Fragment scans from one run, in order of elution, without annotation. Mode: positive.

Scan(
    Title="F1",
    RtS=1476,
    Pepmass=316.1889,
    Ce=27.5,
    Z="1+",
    ms2=[(91.9515, 6), (157.0894, 3), (160.0677, 3), (194.1601, 3), (206.9432, 2), (208.8053, 3), (244.1449, 3), (260.1273, 4), (316.1895, 100)]
)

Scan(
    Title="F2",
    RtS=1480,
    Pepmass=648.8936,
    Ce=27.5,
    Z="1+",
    ms2=[(55.0521, 24), (59.8903, 24), (76.8925, 23), (91.9519, 100), (273.2962, 29), (309.8024, 32), (378.7780, 34), (406.2082, 30), (471.7277, 38), (519.3267, 35), (587.0052, 37)]
)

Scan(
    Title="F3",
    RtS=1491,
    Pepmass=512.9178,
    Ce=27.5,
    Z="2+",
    ms2=[(87.4829, 43), (91.9534, 100), (112.7373, 43), (115.1590, 40), (116.2786, 44), (117.3611, 46), (121.8095, 41), (133.3439, 45), (163.8262, 44), (212.3029, 45), (224.2215, 45), (322.8951, 49)]
)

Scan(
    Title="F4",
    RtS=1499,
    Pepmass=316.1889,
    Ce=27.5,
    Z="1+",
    ms2=[(73.0126, 3), (74.8818, 3), (87.9128, 2), (91.9528, 5), (149.1796, 2), (160.9067, 3), (182.8441, 3), (260.1278, 3), (316.1892, 100)]
)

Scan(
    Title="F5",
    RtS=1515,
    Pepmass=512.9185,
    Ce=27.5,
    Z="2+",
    ms2=[(81.3839, 31), (91.9511, 100), (99.7401, 32), (143.9565, 32), (164.7812, 34), (171.9145, 32), (226.9527, 33), (280.1849, 33), (286.5604, 34), (383.6295, 37), (385.1831, 35), (494.7757, 42), (499.8578, 38), (508.7441, 36), (512.9156, 35), (730.7740, 35), (791.4230, 35), (874.5793, 43)]
)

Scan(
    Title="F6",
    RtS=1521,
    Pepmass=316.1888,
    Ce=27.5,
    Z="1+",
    ms2=[(52.9426, 2), (91.9527, 6), (260.1260, 4), (316.1895, 100)]
)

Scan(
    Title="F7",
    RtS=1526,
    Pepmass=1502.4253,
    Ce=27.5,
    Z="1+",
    ms2=[(109.1019, 100), (124.1367, 48), (149.1324, 63), (158.0838, 55), (267.0606, 56), (864.4783, 62), (910.5424, 66), (1190.0840, 61)]
)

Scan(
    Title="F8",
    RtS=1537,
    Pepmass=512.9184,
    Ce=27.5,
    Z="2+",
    ms2=[(91.9498, 100), (91.9545, 53), (155.6295, 51), (231.5047, 57), (491.7097, 65), (515.7709, 60), (710.1321, 65)]
)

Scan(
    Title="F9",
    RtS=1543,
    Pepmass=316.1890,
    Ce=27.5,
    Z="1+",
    ms2=[(54.0820, 2), (78.0280, 2), (91.9510, 6), (116.1179, 3), (241.2935, 4), (256.2648, 5), (316.1895, 100)]
)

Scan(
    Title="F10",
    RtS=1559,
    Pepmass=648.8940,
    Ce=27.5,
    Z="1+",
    ms2=[(91.9508, 100), (215.9978, 44), (240.9687, 50), (315.3350, 43), (463.4639, 40), (608.0869, 40)]
)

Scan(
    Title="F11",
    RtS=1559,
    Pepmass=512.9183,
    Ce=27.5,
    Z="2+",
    ms2=[(91.9495, 100), (105.1657, 36), (109.6105, 40), (122.2542, 52), (143.2732, 41), (189.9172, 41), (317.0109, 43), (439.3312, 43), (446.1782, 48), (729.1848, 45), (891.0236, 45)]
)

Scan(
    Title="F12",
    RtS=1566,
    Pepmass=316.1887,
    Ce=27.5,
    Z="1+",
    ms2=[(75.8854, 3), (91.9527, 7), (112.9667, 3), (155.1229, 3), (241.9748, 3), (256.2638, 3), (260.1248, 3), (316.1894, 100)]
)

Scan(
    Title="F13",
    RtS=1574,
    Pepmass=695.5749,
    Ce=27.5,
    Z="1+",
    ms2=[(65.5420, 31), (80.0617, 35), (91.9506, 69), (119.6870, 42), (327.2308, 100)]
)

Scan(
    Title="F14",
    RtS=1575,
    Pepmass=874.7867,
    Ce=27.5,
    ms2=[(74.0835, 41), (84.9735, 42), (91.9486, 100), (91.9544, 70), (272.3373, 42), (332.3430, 46), (750.7626, 54), (796.7050, 46)]
)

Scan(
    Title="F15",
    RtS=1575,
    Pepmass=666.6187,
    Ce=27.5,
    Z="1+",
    ms2=[(91.9485, 100), (91.9544, 93), (117.0946, 42), (149.0775, 49), (327.2210, 43), (364.8065, 52)]
)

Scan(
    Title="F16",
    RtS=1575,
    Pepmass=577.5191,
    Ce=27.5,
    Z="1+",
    ms2=[(81.0576, 25), (91.9509, 100), (93.0370, 75), (192.0273, 27)]
)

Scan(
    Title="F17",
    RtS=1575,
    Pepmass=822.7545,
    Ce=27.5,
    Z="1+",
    ms2=[(91.9490, 100), (91.9545, 95), (150.8687, 49), (242.0602, 56), (337.8629, 58), (796.0238, 56)]
)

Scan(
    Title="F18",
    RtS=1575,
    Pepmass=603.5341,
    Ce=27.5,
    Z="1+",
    ms2=[(51.0796, 26), (55.0700, 27), (70.9625, 38), (91.9484, 82), (91.9547, 100), (99.1254, 36), (153.8480, 45), (599.0870, 42)]
)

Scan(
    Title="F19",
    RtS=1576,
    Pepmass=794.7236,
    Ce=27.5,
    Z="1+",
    ms2=[(69.0751, 16), (91.9510, 100), (95.0062, 20), (133.9951, 21), (153.8146, 22), (241.8892, 20)]
)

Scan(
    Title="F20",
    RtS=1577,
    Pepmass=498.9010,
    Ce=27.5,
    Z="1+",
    ms2=[(59.0749, 33), (76.8839, 34), (90.9771, 68), (91.9503, 100), (91.9556, 40), (138.1013, 46), (138.1127, 38), (158.9647, 44), (225.2872, 42), (250.2468, 40), (275.3376, 38), (309.2558, 42)]
)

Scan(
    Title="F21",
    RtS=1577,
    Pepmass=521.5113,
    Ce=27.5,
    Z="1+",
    ms2=[(91.9537, 15), (93.0370, 57), (100.8855, 9), (104.0311, 10), (116.0531, 13), (121.8848, 9), (505.2113, 12), (521.5136, 100)]
)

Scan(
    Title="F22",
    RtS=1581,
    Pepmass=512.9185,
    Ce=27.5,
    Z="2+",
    ms2=[(71.0946, 42), (78.6646, 41), (91.9506, 100), (96.8628, 42), (113.9942, 41), (153.6122, 45), (153.6255, 45), (159.1349, 51), (293.1425, 49), (385.7202, 46), (572.9845, 50), (766.5104, 49)]
)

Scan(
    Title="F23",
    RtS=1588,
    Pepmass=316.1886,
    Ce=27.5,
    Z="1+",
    ms2=[(91.9528, 6), (256.2667, 5), (260.1272, 4), (316.1890, 100)]
)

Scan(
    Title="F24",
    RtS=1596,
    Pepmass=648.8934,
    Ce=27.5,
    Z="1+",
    ms2=[(61.0283, 68), (67.9318, 71), (91.9511, 79), (117.0062, 70), (150.1527, 76), (173.8248, 74), (194.8787, 86), (227.8775, 88), (240.2557, 75), (371.3574, 100)]
)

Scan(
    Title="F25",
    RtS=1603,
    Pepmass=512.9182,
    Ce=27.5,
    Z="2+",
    ms2=[(71.1259, 37), (77.9738, 46), (91.9489, 100), (91.9540, 82), (97.7649, 42), (221.5754, 47), (299.1659, 48), (498.5801, 54), (674.6087, 52), (691.8369, 51)]
)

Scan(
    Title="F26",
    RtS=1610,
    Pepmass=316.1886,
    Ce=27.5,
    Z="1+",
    ms2=[(91.9499, 6), (91.9550, 3), (157.0428, 3), (180.1214, 3), (259.1194, 3), (316.1891, 100)]
)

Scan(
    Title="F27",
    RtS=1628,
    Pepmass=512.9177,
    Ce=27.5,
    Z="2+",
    ms2=[(91.9526, 100), (101.8083, 39), (117.9118, 41), (300.6966, 48), (441.2032, 44), (543.0262, 39), (543.1204, 48), (555.0069, 44)]
)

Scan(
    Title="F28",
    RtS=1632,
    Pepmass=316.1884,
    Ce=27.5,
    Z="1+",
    ms2=[(87.0648, 3), (91.9507, 6), (256.2645, 7), (260.1268, 5), (316.1891, 100)]
)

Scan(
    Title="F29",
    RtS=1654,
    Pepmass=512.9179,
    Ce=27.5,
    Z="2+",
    ms2=[(91.9477, 50), (91.9531, 100), (93.1478, 33), (115.3530, 42), (115.9257, 39), (141.7199, 35), (185.9819, 35), (240.8858, 34), (240.9683, 44), (271.6559, 42), (498.2128, 46), (542.5239, 41), (637.2236, 39)]
)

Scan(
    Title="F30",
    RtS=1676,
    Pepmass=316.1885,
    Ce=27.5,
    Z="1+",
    ms2=[(85.8964, 3), (91.9528, 8), (256.1160, 3), (260.1281, 4), (282.3162, 3), (302.2940, 3), (316.1896, 100)]
)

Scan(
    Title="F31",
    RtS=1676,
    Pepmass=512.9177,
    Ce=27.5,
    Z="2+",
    ms2=[(76.0307, 36), (91.9512, 100), (117.1018, 41), (129.4215, 40), (134.8585, 38), (190.0212, 38), (191.6573, 44), (216.0527, 37), (219.2231, 37), (225.2358, 40), (267.2877, 40), (304.2552, 37), (310.4459, 43), (499.8232, 46), (651.4474, 44), (694.7274, 47)]
)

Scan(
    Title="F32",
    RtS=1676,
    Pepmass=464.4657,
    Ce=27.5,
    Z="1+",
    ms2=[(89.0081, 8), (91.9499, 16), (91.9549, 9), (343.8792, 9), (433.5049, 9), (464.4663, 100)]
)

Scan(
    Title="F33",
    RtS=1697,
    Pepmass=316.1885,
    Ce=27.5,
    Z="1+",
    ms2=[(91.9536, 3), (114.1121, 3), (256.2635, 4), (316.1892, 100)]
)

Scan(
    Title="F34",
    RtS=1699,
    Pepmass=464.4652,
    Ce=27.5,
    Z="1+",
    ms2=[(91.9503, 14), (120.9852, 7), (289.3546, 9), (464.4666, 100)]
)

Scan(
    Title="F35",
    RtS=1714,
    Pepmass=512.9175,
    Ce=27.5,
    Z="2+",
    ms2=[(91.9494, 100), (91.9541, 69), (101.7044, 59), (117.9919, 57), (147.8069, 53), (156.2579, 56), (168.3345, 57), (245.9900, 66), (271.8068, 67), (331.5636, 61), (388.5876, 65), (543.3507, 61)]
)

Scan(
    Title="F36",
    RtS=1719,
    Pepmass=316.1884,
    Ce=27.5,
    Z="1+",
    ms2=[(91.9520, 6), (140.1479, 3), (256.2643, 9), (260.1261, 6), (316.1892, 100)]
)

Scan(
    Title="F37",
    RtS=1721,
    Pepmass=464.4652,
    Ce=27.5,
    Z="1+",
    ms2=[(80.9041, 5), (91.9491, 8), (91.9539, 8), (234.9516, 6), (464.4657, 100)]
)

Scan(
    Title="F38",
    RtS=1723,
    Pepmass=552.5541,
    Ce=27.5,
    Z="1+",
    ms2=[(91.9518, 9), (159.8657, 3), (221.7664, 3), (386.2066, 3), (403.8689, 3), (407.7282, 3), (492.4974, 100)]
)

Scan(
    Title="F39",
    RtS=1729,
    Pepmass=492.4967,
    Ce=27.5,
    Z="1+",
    ms2=[(77.1124, 7), (82.1137, 7), (89.0314, 8), (91.9509, 20), (107.0346, 8), (384.1941, 9), (492.4981, 100)]
)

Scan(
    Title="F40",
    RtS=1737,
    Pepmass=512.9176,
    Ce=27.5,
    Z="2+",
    ms2=[(71.2437, 33), (91.9519, 100), (97.8339, 36), (139.3413, 36), (139.4712, 36), (169.3783, 40), (274.4603, 35), (835.1565, 43), (850.9255, 46)]
)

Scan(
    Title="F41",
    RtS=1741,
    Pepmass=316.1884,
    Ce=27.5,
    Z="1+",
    ms2=[(91.9525, 3), (136.1506, 3), (256.2659, 4), (260.1248, 4), (316.1891, 100)]
)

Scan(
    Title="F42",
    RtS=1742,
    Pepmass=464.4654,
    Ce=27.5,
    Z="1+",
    ms2=[(76.0821, 5), (79.9068, 5), (91.9506, 14), (294.2736, 7), (422.4884, 8), (464.4665, 100)]
)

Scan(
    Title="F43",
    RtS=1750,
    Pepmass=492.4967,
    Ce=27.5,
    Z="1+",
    ms2=[(91.9478, 9), (91.9529, 13), (236.8167, 7), (492.4979, 100)]
)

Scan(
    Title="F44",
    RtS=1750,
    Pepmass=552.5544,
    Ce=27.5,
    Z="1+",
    ms2=[(75.9163, 2), (91.9494, 5), (91.9544, 3), (104.9573, 2), (157.9326, 3), (310.9290, 3), (441.9872, 3), (445.1513, 2), (492.4977, 100), (492.5697, 4)]
)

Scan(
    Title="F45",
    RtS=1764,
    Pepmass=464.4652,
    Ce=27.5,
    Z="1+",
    ms2=[(60.5499, 5), (71.6462, 6), (91.9528, 15), (94.2401, 6), (123.5341, 6), (232.6686, 6), (262.2217, 6), (464.4658, 100)]
)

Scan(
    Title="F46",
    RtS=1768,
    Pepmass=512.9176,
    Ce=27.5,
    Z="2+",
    ms2=[(91.9527, 100), (97.1564, 44), (105.7284, 50), (109.1857, 44), (113.5412, 52), (167.5273, 48), (173.5817, 43), (536.8145, 48), (790.3912, 57)]
)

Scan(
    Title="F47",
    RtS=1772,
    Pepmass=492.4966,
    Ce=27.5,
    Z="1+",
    ms2=[(69.0071, 6), (91.9516, 18), (190.9113, 7), (205.9035, 8), (211.2222, 8), (492.4980, 100)]
)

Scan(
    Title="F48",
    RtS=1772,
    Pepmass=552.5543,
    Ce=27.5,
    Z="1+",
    ms2=[(172.8485, 3), (355.3553, 3), (464.8077, 3), (492.4296, 5), (492.4983, 100)]
)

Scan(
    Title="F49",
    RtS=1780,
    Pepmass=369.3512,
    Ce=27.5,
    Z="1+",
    ms2=[(56.0617, 23), (73.8996, 22), (80.1146, 32), (86.0172, 28), (91.9490, 50), (91.9547, 52), (120.9247, 29), (132.9965, 25), (133.0708, 26), (147.1181, 44), (292.7070, 30), (369.3526, 100)]
)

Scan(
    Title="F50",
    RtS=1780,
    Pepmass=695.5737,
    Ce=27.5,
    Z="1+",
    ms2=[(65.0568, 41), (82.9157, 39), (91.9512, 100), (180.0522, 41), (209.1300, 43), (273.3412, 44), (327.2302, 68)]
)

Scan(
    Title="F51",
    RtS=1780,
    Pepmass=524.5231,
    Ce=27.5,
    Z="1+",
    ms2=[(66.9998, 2), (91.9519, 6), (192.1491, 3), (205.8377, 3), (405.8337, 3), (464.4661, 100)]
)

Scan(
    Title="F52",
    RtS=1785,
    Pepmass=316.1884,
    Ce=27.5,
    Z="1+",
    ms2=[(68.9023, 2), (69.9465, 2), (86.0212, 4), (228.8619, 3), (260.1267, 5), (316.1892, 100)]
)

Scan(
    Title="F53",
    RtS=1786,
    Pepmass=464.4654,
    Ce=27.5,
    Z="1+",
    ms2=[(70.9379, 4), (71.9215, 5), (91.9490, 9), (312.8338, 5), (421.8835, 6), (464.4662, 100)]
)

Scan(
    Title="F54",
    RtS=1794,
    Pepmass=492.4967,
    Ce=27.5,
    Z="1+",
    ms2=[(78.1138, 6), (91.9508, 15), (122.0066, 6), (123.8318, 6), (157.1460, 6), (233.8042, 6), (492.4972, 100)]
)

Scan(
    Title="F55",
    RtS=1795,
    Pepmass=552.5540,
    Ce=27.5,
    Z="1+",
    ms2=[(91.9516, 7), (97.9550, 2), (105.0789, 3), (166.0344, 3), (197.0134, 2), (370.0227, 3), (492.4977, 100)]
)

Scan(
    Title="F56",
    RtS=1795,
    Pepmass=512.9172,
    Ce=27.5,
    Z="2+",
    ms2=[(74.3848, 27), (89.1234, 40), (91.9504, 100), (103.6377, 34), (104.0170, 34), (115.0948, 31), (138.1046, 36), (188.5705, 33), (233.0298, 34), (376.4489, 35), (504.8155, 36), (774.3439, 34)]
)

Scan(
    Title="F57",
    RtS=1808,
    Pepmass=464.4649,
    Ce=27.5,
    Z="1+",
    ms2=[(91.9514, 17), (189.0405, 5), (227.7622, 5), (228.9096, 5), (464.4659, 100)]
)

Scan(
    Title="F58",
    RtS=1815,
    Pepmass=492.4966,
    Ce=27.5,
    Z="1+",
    ms2=[(54.7214, 6), (62.2455, 6), (72.3505, 6), (91.9518, 17), (97.1563, 7), (227.2012, 8), (492.4988, 100)]
)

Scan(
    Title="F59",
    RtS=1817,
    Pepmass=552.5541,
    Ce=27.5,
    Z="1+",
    ms2=[(76.0403, 2), (91.9528, 5), (115.9878, 2), (492.4974, 100)]
)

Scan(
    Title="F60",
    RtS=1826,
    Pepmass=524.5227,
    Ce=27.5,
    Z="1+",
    ms2=[(85.9793, 2), (91.9519, 5), (92.0535, 2), (375.6940, 2), (464.4662, 100), (469.9629, 2)]
)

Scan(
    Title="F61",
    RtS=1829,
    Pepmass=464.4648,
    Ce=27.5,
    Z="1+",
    ms2=[(51.6071, 5), (53.2963, 4), (67.2407, 4), (67.4790, 4), (75.7050, 5), (91.9516, 14), (93.7855, 4), (195.2820, 5), (234.7219, 7), (420.5194, 6), (464.4655, 100)]
)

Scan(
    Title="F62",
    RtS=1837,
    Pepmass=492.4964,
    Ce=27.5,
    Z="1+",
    ms2=[(63.0760, 6), (63.9453, 7), (72.8906, 6), (91.9530, 12), (260.7664, 8), (264.7952, 7), (492.4982, 100)]
)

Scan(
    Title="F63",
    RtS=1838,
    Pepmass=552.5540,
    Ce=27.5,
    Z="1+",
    ms2=[(83.0378, 2), (91.9537, 4), (339.9605, 2), (492.4973, 100), (492.5700, 4), (552.5512, 2)]
)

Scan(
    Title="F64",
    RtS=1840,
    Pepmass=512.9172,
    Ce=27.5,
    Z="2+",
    ms2=[(91.9481, 64), (91.9534, 100), (94.6190, 40), (132.6530, 49), (164.2904, 43), (171.9312, 41), (225.3846, 41), (240.7895, 41), (305.1361, 43), (421.8060, 48), (476.5095, 43)]
)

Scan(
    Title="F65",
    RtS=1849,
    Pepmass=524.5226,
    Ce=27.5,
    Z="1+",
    ms2=[(91.9503, 6), (417.9472, 2), (464.4661, 100), (524.5192, 3)]
)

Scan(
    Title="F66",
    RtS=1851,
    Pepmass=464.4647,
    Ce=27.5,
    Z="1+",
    ms2=[(73.9086, 4), (91.9496, 8), (413.7177, 5), (464.4654, 100)]
)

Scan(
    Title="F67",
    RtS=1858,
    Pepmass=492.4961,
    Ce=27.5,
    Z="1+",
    ms2=[(51.9226, 6), (91.9529, 14), (94.0579, 7), (112.0277, 6), (181.1883, 9), (184.1649, 7), (288.8707, 7), (492.4990, 100)]
)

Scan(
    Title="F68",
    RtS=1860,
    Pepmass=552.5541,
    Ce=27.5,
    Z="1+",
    ms2=[(54.7215, 5), (76.1230, 2), (91.9517, 3), (117.6230, 2), (149.3079, 3), (161.5347, 3), (167.6920, 2), (282.5078, 3), (290.5312, 2), (346.3246, 3), (492.4976, 100)]
)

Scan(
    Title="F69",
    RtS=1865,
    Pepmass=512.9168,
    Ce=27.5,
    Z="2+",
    ms2=[(77.4798, 43), (85.4902, 37), (91.9508, 100), (104.7159, 40), (129.8541, 39), (145.2011, 43), (148.2788, 48), (195.0415, 45), (246.8031, 51)]
)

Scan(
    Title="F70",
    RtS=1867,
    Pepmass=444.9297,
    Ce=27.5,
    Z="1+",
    ms2=[(62.9555, 44), (91.9498, 100), (98.0130, 55), (107.0739, 52), (107.1433, 55), (172.9806, 78), (306.8477, 57), (326.2846, 72)]
)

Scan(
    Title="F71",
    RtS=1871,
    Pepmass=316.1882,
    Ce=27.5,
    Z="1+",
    ms2=[(53.0744, 2), (70.0052, 3), (91.9505, 6), (96.9314, 3), (214.0421, 4), (256.2645, 5), (316.1892, 100)]
)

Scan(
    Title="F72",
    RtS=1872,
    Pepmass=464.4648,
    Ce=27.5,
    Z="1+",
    ms2=[(64.9739, 4), (65.8812, 5), (85.9923, 4), (91.9510, 11), (118.1271, 4), (166.2072, 6), (345.8211, 5), (464.4658, 100)]
)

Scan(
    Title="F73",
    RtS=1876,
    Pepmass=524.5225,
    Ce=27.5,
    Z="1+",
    ms2=[(91.9502, 4), (226.2564, 2), (295.8876, 2), (464.4663, 100)]
)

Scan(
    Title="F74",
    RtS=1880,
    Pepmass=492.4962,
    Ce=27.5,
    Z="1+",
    ms2=[(54.7214, 5), (66.4104, 6), (91.9528, 16), (114.1586, 7), (142.4320, 7), (190.8022, 7), (492.4977, 100)]
)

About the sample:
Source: Mus musculus
Acquired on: Thermo Q Exactive Orbitrap
Material: blood plasma
Medium: linoleic acid-enriched diet
Treatment: dimethyl fumarate
Run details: chromatography: Reversed phase; Thermo Acclaim C30 (150 x 2.1mm,3um); sample source: Plasma; diet: LA
Title: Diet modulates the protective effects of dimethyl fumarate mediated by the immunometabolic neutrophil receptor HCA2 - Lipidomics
